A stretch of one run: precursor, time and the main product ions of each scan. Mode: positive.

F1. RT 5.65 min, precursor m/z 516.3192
99.028:157 / 104.110:498 / 152.075:125 / 158.969:140 / 184.074:999 / 185.073:140 / 209.133:140 / 219.100:122 / 260.053:149 / 267.155:181 / 270.140:143 / 272.230:131 / 275.128:149 / 282.963:131 / 313.126:134 / 338.874:160 / 346.137:146 / 349.190:149 / 368.820:157 / 385.191:125 / 390.180:172 / 394.235:143 / 421.085:154 / 455.297:186 / 456.236:186 / 469.824:137 / 498.317:224 / 514.343:157

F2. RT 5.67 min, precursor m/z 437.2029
91.054:739 / 107.086:780 / 119.087:643 / 131.090:876 / 149.016:643 / 149.845:629 / 177.167:739 / 191.146:684 / 193.088:862 / 201.078:629 / 217.125:670 / 242.060:698 / 251.097:643 / 277.138:684 / 280.925:712 / 293.075:766 / 303.128:999 / 310.873:793 / 317.179:712 / 319.871:889 / 324.909:684 / 334.904:643 / 375.250:725 / 381.381:807 / 408.991:643 / 409.156:684 / 417.235:725 / 419.184:643

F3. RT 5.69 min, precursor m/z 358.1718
97.027:178 / 131.001:158 / 147.033:119 / 153.091:107 / 156.037:999 / 157.031:114 / 162.081:114 / 165.047:129 / 181.043:116 / 185.041:109 / 191.039:257 / 192.050:161 / 196.114:212 / 203.027:171 / 219.018:124 / 219.051:206 / 220.936:116 / 228.057:438 / 237.064:208 / 273.062:112 / 276.126:114 / 277.139:440 / 279.041:129 / 293.058:218 / 294.058:107 / 311.065:183 / 315.162:170 / 349.154:107

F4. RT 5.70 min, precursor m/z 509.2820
98.975:254 / 104.107:999 / 105.105:225 / 129.054:233 / 132.104:663 / 133.064:463 / 135.114:279 / 148.084:213 / 159.115:250 / 177.093:282 / 213.176:262 / 214.165:213 / 215.179:323 / 229.034:209 / 229.200:209 / 246.952:311 / 250.174:242 / 253.009:254 / 267.125:217 / 269.189:217 / 275.199:209 / 278.147:225 / 280.045:209 / 337.206:221 / 358.136:213 / 377.883:217 / 408.255:279 / 507.334:213

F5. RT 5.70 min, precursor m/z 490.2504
99.008:309 / 105.077:291 / 109.104:369 / 117.070:489 / 119.086:875 / 129.070:493 / 131.085:609 / 135.114:480 / 145.048:510 / 147.121:510 / 149.099:429 / 161.132:999 / 163.154:321 / 169.101:454 / 183.068:403 / 187.115:437 / 187.147:429 / 197.134:459 / 201.122:369 / 213.160:334 / 239.183:686 / 245.045:287 / 267.152:317 / 331.227:896 / 358.155:330 / 359.844:283 / 393.055:283 / 433.272:291

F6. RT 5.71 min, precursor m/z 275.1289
95.083:139 / 98.977:301 / 104.108:157 / 108.035:111 / 109.025:224 / 109.067:131 / 111.024:113 / 112.992:318 / 119.019:273 / 119.088:156 / 120.024:111 / 131.002:989 / 133.101:169 / 136.074:120 / 140.986:156 / 143.003:110 / 147.029:604 / 149.013:432 / 152.981:123 / 156.036:999 / 158.996:282 / 167.025:157 / 171.002:165 / 177.007:151 / 191.023:231 / 203.022:193 / 217.037:170 / 219.028:121

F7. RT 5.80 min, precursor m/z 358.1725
98.975:172 / 101.028:149 / 123.119:154 / 131.002:400 / 141.031:145 / 147.035:158 / 147.122:145 / 152.021:135 / 156.036:278 / 157.016:135 / 157.088:154 / 158.997:147 / 182.036:147 / 191.040:135 / 191.097:165 / 196.111:239 / 219.020:181 / 221.060:149 / 227.024:138 / 228.060:264 / 230.053:158 / 233.031:198 / 242.069:147 / 277.139:999 / 293.054:220 / 294.098:156 / 317.173:168 / 335.191:223

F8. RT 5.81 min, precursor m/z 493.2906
91.067:158 / 93.070:327 / 101.026:196 / 101.096:152 / 105.069:300 / 107.086:239 / 111.050:148 / 115.038:194 / 117.073:291 / 119.085:366 / 121.101:225 / 127.040:348 / 132.092:212 / 133.099:246 / 135.080:225 / 135.117:210 / 145.107:196 / 159.087:158 / 175.151:229 / 184.074:999 / 185.133:225 / 187.143:210 / 211.143:179 / 257.198:156 / 294.098:179 / 311.251:225 / 333.243:331 / 431.247:152

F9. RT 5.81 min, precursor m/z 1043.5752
109.101:53 / 259.197:85 / 267.119:99 / 319.088:61 / 349.232:61 / 351.251:72 / 430.394:97 / 516.245:75 / 531.772:97 / 532.275:95 / 533.272:999 / 533.346:74 / 534.280:408 / 535.287:709 / 536.139:53 / 536.290:253 / 537.296:70 / 537.762:53 / 538.307:47 / 603.096:58 / 639.326:62 / 676.349:136 / 687.382:101 / 738.774:48 / 759.274:67 / 831.094:78 / 867.093:50 / 936.050:55

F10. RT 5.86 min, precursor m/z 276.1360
94.071:214 / 95.084:200 / 104.108:361 / 105.068:224 / 109.103:244 / 112.992:551 / 118.028:247 / 128.984:187 / 131.001:528 / 135.089:190 / 136.930:378 / 139.033:204 / 146.006:224 / 147.029:217 / 149.015:217 / 152.950:214 / 166.070:197 / 167.049:227 / 167.085:227 / 181.025:190 / 184.077:999 / 192.953:227 / 206.067:194 / 227.018:237 / 230.933:304 / 240.101:448 / 241.206:287 / 254.994:210

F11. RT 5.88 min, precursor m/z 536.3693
101.066:104 / 104.107:999 / 112.993:128 / 132.104:559 / 164.114:110 / 177.009:130 / 178.104:300 / 178.130:106 / 185.044:438 / 185.079:108 / 195.126:110 / 210.072:160 / 219.097:108 / 261.010:108 / 295.123:136 / 306.144:124 / 319.191:126 / 357.249:118 / 373.234:110 / 383.050:132 / 403.260:126 / 433.276:108 / 434.757:112 / 451.281:114 / 477.169:112 / 481.231:270 / 533.273:120 / 534.268:136

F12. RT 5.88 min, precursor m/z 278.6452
95.053:106 / 98.976:246 / 105.071:179 / 112.991:184 / 117.068:157 / 119.086:209 / 129.065:162 / 131.002:999 / 132.008:182 / 133.101:157 / 134.945:119 / 143.064:108 / 149.011:225 / 150.016:106 / 156.036:236 / 157.036:111 / 161.132:344 / 184.079:173 / 187.047:182 / 191.027:149 / 203.027:141 / 205.033:143 / 206.039:109 / 213.917:116 / 217.034:197 / 233.037:111 / 241.185:111 / 245.043:109

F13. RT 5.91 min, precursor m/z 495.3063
99.082:156 / 101.025:140 / 104.109:617 / 104.128:161 / 110.072:177 / 112.989:164 / 121.102:159 / 126.947:148 / 127.041:268 / 137.058:140 / 143.087:159 / 149.135:159 / 159.118:260 / 175.149:156 / 179.083:156 / 184.073:999 / 185.071:143 / 186.082:174 / 203.146:182 / 221.132:146 / 234.997:143 / 258.109:270 / 269.152:151 / 319.199:169 / 390.278:148 / 398.928:166 / 420.832:182 / 459.204:156

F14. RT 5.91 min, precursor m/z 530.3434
95.107:131 / 105.075:115 / 143.087:115 / 147.104:121 / 158.995:117 / 161.131:125 / 182.999:140 / 185.130:279 / 194.096:133 / 195.104:187 / 196.112:117 / 204.109:146 / 205.035:123 / 237.085:146 / 267.128:125 / 275.045:193 / 276.130:999 / 277.132:123 / 293.055:166 / 297.754:135 / 311.067:183 / 316.167:187 / 329.969:137 / 343.104:117 / 371.178:133 / 389.209:117 / 393.201:127 / 450.326:119

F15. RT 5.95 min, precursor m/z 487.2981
113.092:490 / 137.137:672 / 155.015:663 / 159.040:605 / 161.135:509 / 167.075:480 / 179.072:451 / 191.045:451 / 195.034:480 / 200.968:528 / 203.051:999 / 206.121:490 / 235.198:461 / 249.086:586 / 253.138:500 / 257.179:615 / 259.081:615 / 259.165:567 / 278.179:509 / 283.124:538 / 309.250:528 / 319.127:538 / 337.191:518 / 373.036:538 / 375.222:518 / 390.706:596 / 398.939:739 / 410.860:471

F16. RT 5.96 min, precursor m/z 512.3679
93.070:44 / 104.108:999 / 105.111:104 / 111.120:55 / 119.083:44 / 123.077:46 / 123.117:57 / 130.085:55 / 132.101:356 / 149.135:82 / 164.152:48 / 178.109:64 / 185.135:50 / 211.097:50 / 223.098:50 / 249.108:48 / 252.155:74 / 297.174:45 / 302.900:48 / 313.158:45 / 317.242:53 / 328.005:53 / 331.208:46 / 355.035:49 / 411.308:57 / 425.219:44 / 440.790:48 / 509.238:58

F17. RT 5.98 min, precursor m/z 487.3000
121.107:545 / 124.084:485 / 133.068:606 / 155.143:505 / 177.159:485 / 185.040:817 / 203.052:999 / 217.189:626 / 235.201:626 / 243.126:585 / 243.210:686 / 248.119:575 / 253.145:767 / 277.211:636 / 313.108:616 / 323.894:525 / 326.025:525 / 328.686:616 / 353.960:616 / 369.072:555 / 373.220:535 / 396.942:606 / 405.364:596 / 447.374:585 / 448.258:505 / 466.237:545 / 483.229:545 / 485.275:585

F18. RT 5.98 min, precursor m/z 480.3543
104.108:999 / 109.103:100 / 111.118:113 / 135.001:104 / 155.012:183 / 155.037:104 / 177.037:100 / 184.073:409 / 217.122:179 / 229.106:100 / 241.104:136 / 246.055:120 / 247.083:158 / 247.119:109 / 261.110:100 / 263.093:179 / 263.120:102 / 286.116:102 / 287.127:113 / 306.157:120 / 309.243:138 / 351.086:111 / 372.859:102 / 403.260:108 / 419.267:108 / 420.236:124 / 462.324:192 / 480.348:109

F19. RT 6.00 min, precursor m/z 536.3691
104.106:999 / 107.090:181 / 132.101:417 / 173.004:184 / 201.138:233 / 213.167:187 / 215.097:194 / 217.125:200 / 221.134:174 / 226.068:168 / 229.107:200 / 236.112:171 / 301.222:184 / 315.109:174 / 323.204:177 / 344.155:184 / 351.198:184 / 361.185:164 / 361.848:197 / 368.171:171 / 381.330:174 / 387.217:177 / 391.139:171 / 475.262:181 / 510.995:164 / 518.346:168 / 519.311:200 / 534.270:378

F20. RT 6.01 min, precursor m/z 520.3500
104.109:102 / 124.999:87 / 132.988:77 / 134.990:74 / 148.048:85 / 184.075:999 / 185.074:196 / 209.092:84 / 211.099:87 / 217.125:124 / 221.114:74 / 252.092:79 / 263.243:74 / 270.143:81 / 277.145:80 / 278.259:81 / 281.138:112 / 288.091:87 / 295.153:80 / 317.030:99 / 321.121:94 / 368.980:92 / 383.225:90 / 383.662:76 / 393.114:77 / 393.228:96 / 395.486:79 / 467.089:83

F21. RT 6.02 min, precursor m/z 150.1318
94.067:22 / 99.862:27 / 104.053:24 / 105.075:30 / 105.956:20 / 106.065:46 / 107.073:77 / 107.088:29 / 118.067:27 / 119.073:24 / 120.081:206 / 121.083:30 / 122.097:27 / 134.097:491 / 135.104:999 / 136.108:108 / 150.129:163

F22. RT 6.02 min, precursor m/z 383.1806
133.101:190 / 149.011:281 / 153.093:188 / 156.037:363 / 158.998:334 / 175.102:188 / 183.043:193 / 201.053:237 / 203.032:196 / 211.104:188 / 212.120:223 / 216.114:190 / 219.021:281 / 219.055:390 / 221.119:859 / 228.058:457 / 233.039:240 / 247.119:217 / 249.114:188 / 275.040:205 / 293.054:460 / 293.143:217 / 302.146:999 / 303.149:199 / 311.071:302 / 367.195:322 / 374.174:357 / 383.177:653

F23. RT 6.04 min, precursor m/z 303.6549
95.101:187 / 104.108:999 / 107.969:164 / 109.101:339 / 114.990:172 / 117.071:161 / 137.096:192 / 142.049:178 / 158.072:184 / 166.987:166 / 167.092:235 / 177.030:172 / 181.024:428 / 184.073:313 / 192.949:161 / 195.101:178 / 198.962:161 / 210.964:290 / 211.061:169 / 212.236:718 / 213.237:279 / 240.098:732 / 244.919:181 / 247.136:164 / 263.909:161 / 268.911:190 / 285.231:169 / 300.011:215

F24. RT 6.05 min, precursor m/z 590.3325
137.132:119 / 140.148:123 / 146.983:999 / 161.130:117 / 173.025:125 / 177.088:153 / 188.058:127 / 275.051:125 / 289.213:192 / 293.055:134 / 314.063:127 / 331.253:149 / 331.278:119 / 341.201:125 / 374.914:140 / 385.273:199 / 386.274:130 / 391.300:121 / 401.930:136 / 405.300:166 / 407.256:382 / 408.258:173 / 418.296:121 / 423.182:168 / 503.272:119 / 531.247:518 / 531.301:257 / 532.244:229

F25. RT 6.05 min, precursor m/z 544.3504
104.114:96 / 121.103:94 / 125.010:77 / 137.051:83 / 137.128:88 / 146.980:86 / 184.075:999 / 339.149:82 / 361.272:108 / 379.859:112 / 383.167:79 / 395.480:93 / 395.979:88 / 404.255:86 / 404.484:107 / 414.900:79 / 427.080:85 / 430.220:90 / 440.213:91 / 442.479:90 / 451.183:83 / 483.242:134 / 484.250:314 / 485.279:107 / 486.214:80 / 489.484:96 / 511.022:85 / 542.296:88

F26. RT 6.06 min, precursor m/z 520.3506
104.107:220 / 105.113:20 / 125.000:92 / 129.084:24 / 140.958:23 / 147.117:22 / 166.063:39 / 181.027:23 / 184.074:999 / 185.079:97 / 189.168:23 / 215.156:22 / 219.094:22 / 223.095:20 / 258.114:77 / 279.123:22 / 337.220:21 / 337.278:26 / 341.028:20 / 345.390:27 / 352.120:24 / 445.234:24 / 451.509:23 / 462.999:21 / 502.328:38

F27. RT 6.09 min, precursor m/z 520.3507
104.106:357 / 110.074:60 / 133.105:48 / 149.113:56 / 151.041:47 / 152.019:53 / 156.095:53 / 159.115:49 / 161.107:47 / 162.954:45 / 163.109:58 / 173.133:45 / 184.074:999 / 185.078:142 / 267.966:46 / 281.168:46 / 295.147:49 / 338.282:54 / 348.069:49 / 368.874:46 / 375.254:44 / 386.067:64 / 429.070:54 / 433.339:60 / 440.941:53 / 446.226:52 / 479.192:50 / 502.327:60

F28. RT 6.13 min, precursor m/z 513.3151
93.072:843 / 111.080:796 / 113.097:999 / 161.135:796 / 163.071:858 / 163.147:671 / 177.165:858 / 182.064:890 / 191.102:858 / 197.122:812 / 225.088:936 / 247.005:702 / 261.226:765 / 275.157:702 / 291.160:983 / 311.175:718 / 316.237:718 / 362.931:890 / 369.952:765 / 403.088:858 / 408.879:843 / 417.255:858 / 423.031:858 / 424.264:843 / 426.333:968 / 428.979:812 / 449.216:687 / 504.189:765

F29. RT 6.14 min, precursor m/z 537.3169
91.054:550 / 104.107:999 / 109.103:550 / 117.074:617 / 131.086:539 / 132.111:640 / 135.006:572 / 146.982:583 / 149.055:595 / 149.135:628 / 159.130:505 / 171.114:741 / 175.073:583 / 179.107:527 / 187.110:505 / 204.146:494 / 225.118:505 / 265.136:561 / 279.186:516 / 319.181:617 / 337.085:527 / 339.189:628 / 342.124:628 / 354.872:572 / 374.883:595 / 375.246:606 / 472.373:516 / 535.281:606

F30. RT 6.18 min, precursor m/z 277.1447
93.071:133 / 98.976:135 / 107.088:140 / 110.975:121 / 112.990:161 / 118.027:135 / 119.015:162 / 119.085:103 / 125.104:111 / 131.002:999 / 140.986:118 / 147.030:214 / 149.012:282 / 152.986:121 / 156.037:422 / 159.000:141 / 167.020:119 / 173.014:183 / 191.027:126 / 201.011:98 / 204.030:170 / 217.042:107 / 219.017:142 / 227.025:123 / 228.029:96 / 230.939:105 / 240.095:97 / 243.213:116

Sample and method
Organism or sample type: Acropora yongei
Mass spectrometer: maXis
Preparation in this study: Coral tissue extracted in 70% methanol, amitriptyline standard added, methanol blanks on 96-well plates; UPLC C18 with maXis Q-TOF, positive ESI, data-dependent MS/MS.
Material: coral tissue extract
Method: C18 UPLC, positive ESI, maXis Q-TOF
Extract: 70% methanol
Title: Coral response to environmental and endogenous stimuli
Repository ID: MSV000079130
